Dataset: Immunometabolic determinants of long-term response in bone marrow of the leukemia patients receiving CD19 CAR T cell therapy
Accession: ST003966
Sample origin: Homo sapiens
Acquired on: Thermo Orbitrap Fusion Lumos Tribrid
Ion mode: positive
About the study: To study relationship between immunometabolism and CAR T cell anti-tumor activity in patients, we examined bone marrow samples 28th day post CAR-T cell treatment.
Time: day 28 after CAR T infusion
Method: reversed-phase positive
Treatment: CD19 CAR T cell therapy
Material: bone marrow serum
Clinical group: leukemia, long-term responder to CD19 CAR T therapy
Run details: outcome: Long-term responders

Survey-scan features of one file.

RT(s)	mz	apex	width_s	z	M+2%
669	108.5175	1.5e6	23	-	-
669	753.5212	1.5e6	4	-	-
669	736.5131	1.4e6	10	-	-
669	745.1182	1.4e6	5	-	-
669	775.5320	1.2e6	7	-	-
669	833.5733	1.2e6	4	-	-
669	760.6915	1.1e6	7	-	-
669	484.4359	1.1e6	5	-	-
669	744.9190	1.1e6	8	-	-
669	795.1514	9.9e5	6	-	-
669	838.5780	8.9e5	4	-	-
669	726.3356	8.6e5	5	-	-
670	178.2878	3.0e6	4	-	-
670	582.2073	2.4e6	3	1	-
670	223.0638	2.2e6	3	-	-
670	372.7516	1.8e6	4	2	-
670	721.5014	1.7e6	13	-	-
670	783.1429	1.4e6	7	-	-
670	408.3685	1.4e6	7	-	-
670	709.8976	1.3e6	12	-	-
670	739.5105	1.3e6	7	-	-
670	733.5068	1.3e6	4	-	-
670	785.0411	1.3e6	5	-	-
670	765.9335	1.3e6	4	-	-
670	748.1216	1.2e6	12	-	-
670	768.0288	1.0e6	5	-	-
670	707.4904	8.5e5	5	-	-
670	480.4256	8.0e5	5	-	-
671	379.2822	2.1e6	3	-	-
671	248.0590	1.6e6	2	-	-
671	537.1496	1.4e6	3	-	-
671	747.9210	1.3e6	9	-	-
671	753.9239	1.2e6	5	-	-
671	803.5566	1.2e6	13	-	-
671	711.6603	1.1e6	5	-	-
671	372.2520	1.1e6	7	-	-
671	862.5931	1.1e6	6	-	-
671	777.3717	7.9e5	4	-	-
671	385.2598	5.0e6	3	-	-
671	227.6269	4.0e6	4	-	-
